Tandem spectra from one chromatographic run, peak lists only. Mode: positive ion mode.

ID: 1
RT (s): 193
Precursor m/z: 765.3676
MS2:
[765.366,100]
[110.071,37]
[602.025,34]
[181.110,32]
[175.125,29]
[520.002,27]
[721.929,27]
[681.139,26]
[677.961,25]
[436.235,22]
[166.072,22]
[266.121,22]
[745.385,22]
[750.326,22]
[579.760,21]
[695.972,21]
[185.125,20]
[295.128,19]
[500.498,19]
[661.473,19]
[758.733,19]
[589.828,18]
[211.142,18]
[383.718,18]
[488.073,18]
[626.008,18]
[352.218,18]
[512.745,17]
//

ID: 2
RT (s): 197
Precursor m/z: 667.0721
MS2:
[622.028,100]
[129.102,17]
[174.126,12]
[558.264,11]
[275.127,10]
[148.060,9]
[508.234,9]
[540.016,9]
[623.039,9]
[449.139,8]
[65.056,8]
[393.964,8]
[509.271,8]
[552.261,8]
[74.084,8]
[435.208,8]
[550.817,8]
[403.710,7]
[558.019,7]
[628.261,7]
[327.803,7]
[521.606,7]
[592.673,7]
[566.325,7]
[231.098,7]
[645.301,7]
[191.095,7]
[580.181,7]
//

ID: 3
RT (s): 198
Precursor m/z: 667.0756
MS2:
[622.026,100]
[110.069,35]
[173.129,19]
[129.100,15]
[623.043,14]
[540.009,13]
[185.055,11]
[624.028,11]
[530.262,11]
[148.059,10]
[547.296,9]
[240.137,9]
[659.311,9]
[341.841,9]
[369.121,9]
[628.268,8]
[389.216,8]
[602.016,8]
[286.181,8]
[346.404,8]
[174.130,8]
[299.114,8]
[526.265,8]
[528.266,8]
[364.176,8]
[375.177,8]
[479.750,8]
[555.792,7]
//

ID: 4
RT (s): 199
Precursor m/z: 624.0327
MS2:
[622.028,100]
[540.006,14]
[477.988,6]
[558.014,5]
//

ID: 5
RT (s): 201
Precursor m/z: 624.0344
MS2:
[622.028,100]
[540.005,14]
[558.013,5]
[477.988,5]
//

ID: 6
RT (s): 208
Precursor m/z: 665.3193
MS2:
[622.029,100]
[623.036,20]
[260.169,14]
[301.107,14]
[129.104,14]
[201.120,14]
[197.161,13]
[461.189,13]
[344.163,13]
[444.088,12]
[477.998,11]
[314.200,11]
[628.345,11]
[101.071,10]
[587.259,10]
[537.161,10]
[130.045,10]
[484.264,10]
[533.228,10]
[205.095,10]
[223.112,10]
[230.076,10]
[325.152,10]
[227.137,9]
[483.590,9]
[170.087,9]
[444.222,9]
[468.127,9]
//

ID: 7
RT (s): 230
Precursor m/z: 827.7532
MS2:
[129.102,100]
[226.119,36]
[244.128,30]
[183.149,17]
[240.134,16]
[213.087,15]
[544.208,14]
[313.186,14]
[585.243,12]
[373.173,11]
[102.054,11]
[355.159,11]
[216.135,10]
[130.105,10]
[185.092,10]
[187.072,10]
[415.162,10]
[217.081,9]
[344.128,9]
[258.110,9]
[212.102,8]
[211.143,8]
[716.288,8]
[106.050,8]
[187.144,8]
[773.899,8]
[774.148,7]
[514.258,7]
//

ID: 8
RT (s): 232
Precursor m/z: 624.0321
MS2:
[622.028,100]
[540.005,14]
[477.988,5]
[558.016,4]
//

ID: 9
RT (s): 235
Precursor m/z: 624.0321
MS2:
[622.029,100]
[540.004,12]
[477.988,5]
[393.970,4]
//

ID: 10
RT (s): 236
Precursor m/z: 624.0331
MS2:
[622.028,100]
[540.006,14]
[477.989,6]
[558.015,5]
//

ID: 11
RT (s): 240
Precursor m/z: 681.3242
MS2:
[622.029,100]
[511.219,55]
[181.100,48]
[313.120,45]
[199.110,38]
[136.075,27]
[512.227,27]
[171.111,26]
[137.075,19]
[144.066,17]
[247.105,17]
[198.120,17]
[237.126,17]
[369.211,15]
[373.137,15]
[314.128,15]
[539.618,14]
[394.743,14]
[129.104,13]
[419.199,13]
[120.079,13]
[139.149,13]
[301.121,13]
[325.188,13]
[599.310,13]
[187.148,13]
[216.139,13]
[669.008,13]
//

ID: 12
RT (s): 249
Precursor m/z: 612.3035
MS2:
[237.124,100]
[265.115,67]
[110.071,64]
[136.074,55]
[235.120,49]
[238.127,41]
[120.081,39]
[166.056,35]
[369.149,27]
[129.102,25]
[463.763,25]
[432.207,24]
[198.090,24]
[193.089,24]
[284.141,23]
[610.296,23]
[135.069,23]
[236.124,22]
[185.093,21]
[382.188,20]
[244.160,20]
[482.217,20]
[513.249,20]
[192.100,19]
[282.122,19]
[285.133,19]
[540.728,19]
[387.900,18]
//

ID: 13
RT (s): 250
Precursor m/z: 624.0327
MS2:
[622.029,100]
[540.005,14]
[558.014,5]
[477.989,5]
//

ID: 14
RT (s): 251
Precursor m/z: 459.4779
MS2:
[110.072,100]
[136.075,72]
[120.080,71]
[235.119,49]
[237.123,44]
[285.137,31]
[212.115,26]
[162.104,23]
[355.171,20]
[147.112,19]
[183.113,18]
[400.154,17]
[207.126,16]
[329.224,16]
[193.101,16]
[219.110,15]
[174.092,15]
[382.155,15]
[225.098,15]
[382.189,14]
[387.113,14]
[166.063,14]
[192.102,14]
[198.088,13]
[442.890,13]
[93.042,13]
[284.153,13]
[145.061,13]
//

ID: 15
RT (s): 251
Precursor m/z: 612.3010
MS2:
[237.121,100]
[136.075,46]
[110.073,27]
[265.120,25]
[400.166,25]
[446.205,21]
[238.134,21]
[201.122,20]
[120.080,19]
[477.728,19]
[284.147,18]
[540.265,18]
[612.309,17]
[382.148,17]
[144.083,17]
[129.101,16]
[246.178,16]
[166.060,16]
[412.196,15]
[183.113,15]
[257.136,15]
[481.230,14]
[493.267,14]
[401.175,14]
[487.291,14]
[533.312,14]
[604.647,14]
[235.122,14]
//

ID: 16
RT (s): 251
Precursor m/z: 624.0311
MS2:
[622.028,100]
[540.006,14]
[477.987,6]
[558.016,4]
//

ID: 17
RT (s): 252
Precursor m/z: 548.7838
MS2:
[159.114,100]
[129.101,54]
[155.116,25]
[127.090,20]
[187.106,20]
[243.139,20]
[177.101,18]
[114.091,18]
[120.079,18]
[313.206,18]
[323.177,18]
[110.072,17]
[133.033,17]
[160.113,16]
[208.107,16]
[270.104,15]
[333.213,15]
[184.107,15]
[231.061,15]
[309.125,14]
[344.702,14]
[378.180,13]
[437.202,13]
[502.539,13]
[196.112,12]
[454.241,12]
[439.260,12]
[216.131,12]
//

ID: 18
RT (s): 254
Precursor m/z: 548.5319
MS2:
[159.111,100]
[129.100,67]
[216.133,34]
[187.105,30]
[205.067,28]
[160.116,26]
[212.104,22]
[209.091,21]
[200.140,21]
[221.095,20]
[413.164,18]
[169.095,17]
[106.051,16]
[219.108,16]
[340.190,16]
[181.059,15]
[218.092,15]
[166.083,15]
[447.225,15]
[226.117,14]
[368.238,14]
[440.215,14]
[243.146,14]
[323.163,14]
[430.221,14]
[370.201,13]
[442.157,13]
[183.116,12]
//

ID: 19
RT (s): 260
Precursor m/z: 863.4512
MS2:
[173.127,100]
[201.123,61]
[243.110,45]
[258.107,38]
[211.143,35]
[863.443,34]
[453.248,33]
[183.149,31]
[272.161,31]
[186.084,27]
[622.035,26]
[427.232,26]
[476.221,21]
[781.103,21]
[819.428,21]
[342.177,20]
[848.430,20]
[426.233,20]
[254.152,19]
[552.324,19]
[721.385,19]
[770.411,19]
[541.900,19]
[750.653,18]
[505.936,18]
[771.649,18]
[859.229,18]
[770.870,18]
//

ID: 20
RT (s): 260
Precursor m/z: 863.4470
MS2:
[173.126,100]
[201.121,55]
[183.150,50]
[272.161,46]
[243.109,44]
[325.180,30]
[373.205,29]
[211.143,29]
[257.156,26]
[342.171,24]
[453.250,24]
[815.413,23]
[357.212,22]
[327.196,22]
[299.131,22]
[696.889,21]
[281.119,20]
[273.160,19]
[342.206,19]
[316.168,18]
[560.660,18]
[297.154,18]
[444.222,18]
[490.259,18]
[113.109,18]
[604.324,18]
[770.412,18]
[848.372,17]
//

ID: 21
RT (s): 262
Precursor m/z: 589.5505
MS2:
[136.075,100]
[129.103,72]
[159.111,52]
[160.116,26]
[187.108,24]
[150.058,23]
[178.087,23]
[233.090,22]
[340.199,22]
[223.103,20]
[109.063,18]
[247.073,18]
[439.278,18]
[300.168,17]
[437.219,17]
[243.143,17]
[407.198,16]
[119.052,15]
[182.046,15]
[210.116,15]
[169.098,14]
[572.245,14]
[225.105,14]
[137.081,14]
[195.073,14]
[200.137,13]
[226.116,13]
[186.126,13]
//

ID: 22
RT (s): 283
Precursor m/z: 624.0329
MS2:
[622.029,100]
[540.006,14]
[477.989,6]
[558.016,4]
//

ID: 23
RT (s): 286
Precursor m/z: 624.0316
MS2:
[622.029,100]
[540.005,13]
[558.015,5]
[477.989,4]
//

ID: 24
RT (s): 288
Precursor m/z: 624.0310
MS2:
[622.029,100]
[540.005,14]
[477.991,6]
[558.014,6]
[475.994,4]
//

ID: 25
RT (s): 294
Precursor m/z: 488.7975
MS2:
[169.133,100]
[129.104,79]
[183.151,64]
[342.236,57]
[217.136,52]
[211.146,45]
[292.167,42]
[254.147,29]
[136.074,27]
[245.187,26]
[267.114,25]
[423.209,22]
[256.169,21]
[392.234,19]
[197.129,18]
[245.134,18]
[181.127,17]
[460.286,17]
[391.233,15]
[184.153,15]
[132.101,15]
[246.130,14]
[170.138,14]
[185.163,14]
[343.238,14]
[302.153,14]
[423.216,13]
[343.712,12]
//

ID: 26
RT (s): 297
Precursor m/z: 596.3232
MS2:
[201.123,100]
[183.112,41]
[229.117,40]
[129.102,32]
[404.252,28]
[185.094,27]
[157.098,27]
[173.127,21]
[104.052,19]
[167.083,19]
[276.156,17]
[503.316,16]
[187.074,16]
[228.170,16]
[427.181,15]
[316.139,14]
[498.218,14]
[202.123,14]
[240.136,14]
[298.176,14]
[120.082,13]
[258.145,13]
[300.154,13]
[156.101,13]
[280.163,12]
[500.269,12]
[426.227,11]
[198.084,11]
//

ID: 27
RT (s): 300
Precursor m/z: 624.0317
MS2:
[622.029,100]
[540.005,13]
[477.987,5]
[558.017,4]
//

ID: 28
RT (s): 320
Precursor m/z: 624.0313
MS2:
[622.029,100]
[540.005,13]
[477.988,5]
[558.015,5]
//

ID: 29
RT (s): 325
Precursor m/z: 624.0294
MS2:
[622.029,100]
[540.007,12]
[477.989,5]
[558.015,5]
//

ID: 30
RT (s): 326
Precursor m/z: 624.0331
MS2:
[622.029,100]
[540.006,12]
[477.989,6]
[558.016,5]
//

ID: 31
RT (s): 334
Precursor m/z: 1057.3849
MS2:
[129.102,100]
[593.821,99]
[593.317,92]
[110.071,54]
[358.168,53]
[691.876,49]
[143.117,47]
[691.382,47]
[513.298,44]
[173.126,43]
[159.114,36]
[594.320,31]
[186.086,29]
[120.079,29]
[244.131,29]
[396.223,29]
[677.389,27]
[130.108,26]
[267.097,26]
[218.109,24]
[187.108,23]
[414.238,23]
[715.374,23]
[699.873,23]
[175.073,22]
[130.050,22]
[172.066,21]
[565.327,21]
//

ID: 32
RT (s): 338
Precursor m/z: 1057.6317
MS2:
[593.317,100]
[513.292,54]
[129.101,53]
[668.364,40]
[522.943,39]
[594.330,38]
[143.120,35]
[593.825,34]
[110.071,32]
[691.885,31]
[314.095,30]
[325.184,28]
[783.928,28]
[358.169,28]
[504.271,27]
[283.183,26]
[120.081,25]
[784.431,25]
[692.376,24]
[215.139,23]
[617.305,23]
[262.128,23]
[130.051,23]
[828.450,23]
[282.154,22]
[173.128,22]
[498.803,21]
[677.877,21]
//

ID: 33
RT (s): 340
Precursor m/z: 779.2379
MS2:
[129.102,100]
[136.076,76]
[245.078,52]
[260.106,52]
[149.073,48]
[187.145,45]
[130.066,44]
[110.073,41]
[661.911,39]
[244.088,39]
[195.115,36]
[350.217,33]
[401.166,32]
[120.079,32]
[373.188,32]
[625.316,31]
[240.134,29]
[310.142,29]
[300.121,28]
[356.141,28]
[102.057,28]
[413.258,27]
[320.125,26]
[215.138,26]
[725.930,26]
[181.098,26]
[485.746,25]
[602.322,25]
//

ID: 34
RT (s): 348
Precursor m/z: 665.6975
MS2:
[622.025,100]
[623.031,20]
[197.131,17]
[159.092,17]
[201.126,15]
[173.123,15]
[243.133,14]
[524.296,11]
[205.101,11]
[272.165,11]
[186.122,10]
[427.232,10]
[660.884,10]
[215.156,10]
[540.004,10]
[567.244,10]
[110.070,9]
[595.817,9]
[120.079,9]
[347.690,9]
[523.768,9]
[545.031,9]
[153.102,8]
[234.173,8]
[492.789,8]
[309.158,8]
[490.292,8]
[568.847,8]
//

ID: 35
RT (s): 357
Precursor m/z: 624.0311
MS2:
[622.028,100]
[540.005,10]
[477.989,5]
[558.014,4]
//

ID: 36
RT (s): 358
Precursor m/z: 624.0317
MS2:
[622.029,100]
[540.005,13]
[477.988,7]
[558.015,5]
//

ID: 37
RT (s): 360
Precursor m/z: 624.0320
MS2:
[622.029,100]
[540.005,13]
[477.989,5]
//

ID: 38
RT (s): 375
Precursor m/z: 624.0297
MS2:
[622.029,100]
[540.005,13]
[477.987,6]
[558.016,5]
//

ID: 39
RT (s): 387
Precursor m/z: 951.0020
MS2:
[120.081,100]
[129.102,52]
[489.253,52]
[110.069,48]
[376.169,47]
[229.098,44]
[358.166,41]
[588.319,37]
[471.259,36]
[213.088,35]
[159.089,34]
[217.083,32]
[755.414,32]
[286.105,30]
[272.097,30]
[230.112,28]
[284.153,28]
[336.202,28]
[169.128,27]
[262.114,26]
[157.061,25]
[488.249,25]
[240.131,25]
[244.109,24]
[237.123,23]
[372.187,23]
[251.151,23]
[313.148,22]
//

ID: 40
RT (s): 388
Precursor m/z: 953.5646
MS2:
[120.079,100]
[153.104,61]
[129.101,49]
[376.169,48]
[341.152,44]
[237.124,40]
[101.070,34]
[130.066,33]
[110.071,32]
[270.106,30]
[229.099,30]
[136.076,28]
[489.254,28]
[384.151,25]
[186.123,25]
[159.092,24]
[257.124,24]
[201.105,23]
[205.095,23]
[493.252,23]
[218.078,22]
[649.342,22]
[233.096,21]
[171.073,21]
[139.086,20]
[169.100,20]
[121.085,20]
[145.058,20]
//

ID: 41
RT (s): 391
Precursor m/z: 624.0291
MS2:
[622.029,100]
[540.005,14]
[477.988,6]
[558.013,6]
//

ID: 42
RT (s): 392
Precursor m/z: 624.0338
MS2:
[622.029,100]
[540.005,15]
[558.015,6]
[477.988,6]
//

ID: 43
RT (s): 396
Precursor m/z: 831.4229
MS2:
[129.101,100]
[120.080,67]
[159.088,43]
[136.074,34]
[243.133,32]
[244.093,31]
[215.138,29]
[187.107,25]
[201.125,24]
[216.099,24]
[276.130,24]
[226.122,24]
[630.312,23]
[169.100,23]
[187.142,23]
[229.117,20]
[528.298,20]
[214.154,19]
[748.337,19]
[110.068,19]
[228.135,19]
[130.064,19]
[102.055,18]
[139.090,18]
[131.087,18]
[173.123,18]
[471.268,18]
[622.029,18]
//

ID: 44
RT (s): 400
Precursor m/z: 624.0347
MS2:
[622.029,100]
[540.004,12]
[477.989,6]
[558.015,4]
//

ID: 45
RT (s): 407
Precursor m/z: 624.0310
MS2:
[622.028,100]
[540.005,13]
[477.990,5]
//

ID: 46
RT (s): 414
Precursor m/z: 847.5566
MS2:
[129.102,100]
[110.070,73]
[159.093,56]
[120.080,42]
[136.075,42]
[216.123,41]
[185.130,40]
[212.110,40]
[658.311,39]
[445.204,39]
[812.759,35]
[242.142,32]
[226.118,32]
[550.275,31]
[129.065,31]
[132.080,31]
[471.244,31]
[102.052,30]
[199.065,30]
[593.270,30]
[288.130,29]
[813.081,29]
[201.126,29]
[223.091,29]
[818.434,29]
[296.147,29]
[622.021,28]
[744.340,28]
//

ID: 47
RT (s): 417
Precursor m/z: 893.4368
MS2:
[129.102,100]
[110.071,68]
[120.079,44]
[185.163,43]
[213.081,37]
[136.076,35]
[213.160,33]
[171.081,29]
[357.152,28]
[622.295,26]
[227.108,26]
[185.130,26]
[773.400,25]
[283.130,25]
[225.097,24]
[298.142,24]
[654.346,24]
[356.135,23]
[471.245,23]
[680.885,23]
[130.066,23]
[138.066,22]
[498.319,22]
[543.360,22]
[353.226,22]
[637.317,22]
[201.124,22]
[173.097,21]
//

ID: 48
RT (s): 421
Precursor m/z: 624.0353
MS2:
[622.028,100]
[540.005,16]
[477.988,6]
[558.016,5]
//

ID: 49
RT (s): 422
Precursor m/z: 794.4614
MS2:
[120.080,100]
[110.071,67]
[129.101,63]
[136.075,54]
[237.132,43]
[209.100,42]
[185.165,41]
[159.091,37]
[220.106,37]
[157.128,36]
[181.109,36]
[213.158,34]
[213.085,32]
[284.127,32]
[257.125,30]
[477.242,29]
[353.672,29]
[215.141,28]
[648.870,26]
[523.326,25]
[201.123,25]
[186.122,25]
[212.106,24]
[575.291,24]
[173.127,24]
[711.926,24]
[233.145,24]
[354.164,24]
//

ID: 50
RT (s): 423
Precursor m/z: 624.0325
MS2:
[622.029,100]
[540.006,15]
[477.988,6]
[558.015,5]
//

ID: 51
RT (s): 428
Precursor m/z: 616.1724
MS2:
[616.174,100]
[557.161,30]
[558.161,14]
[614.178,8]
[498.151,5]
[555.163,4]
[556.173,4]
[559.172,4]
[543.140,3]
[339.226,2]
[456.679,2]
[540.010,2]
[542.433,2]
[499.152,2]
[557.232,2]
[533.266,2]
[146.099,2]
[334.874,2]
[349.359,2]
[614.253,2]
[495.457,2]
[544.157,2]
[200.854,2]
[275.941,2]
[426.143,2]
[507.037,2]
[545.152,2]
[200.936,2]
//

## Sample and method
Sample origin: Homo sapiens
Acquired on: maXis
Preparation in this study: 2013 protocol into aqueous and organic fractions; UPLC-QTOF MS on a maXis instrument.
Material: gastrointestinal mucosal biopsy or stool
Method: aqueous extract, maXis
Title: Human dataset
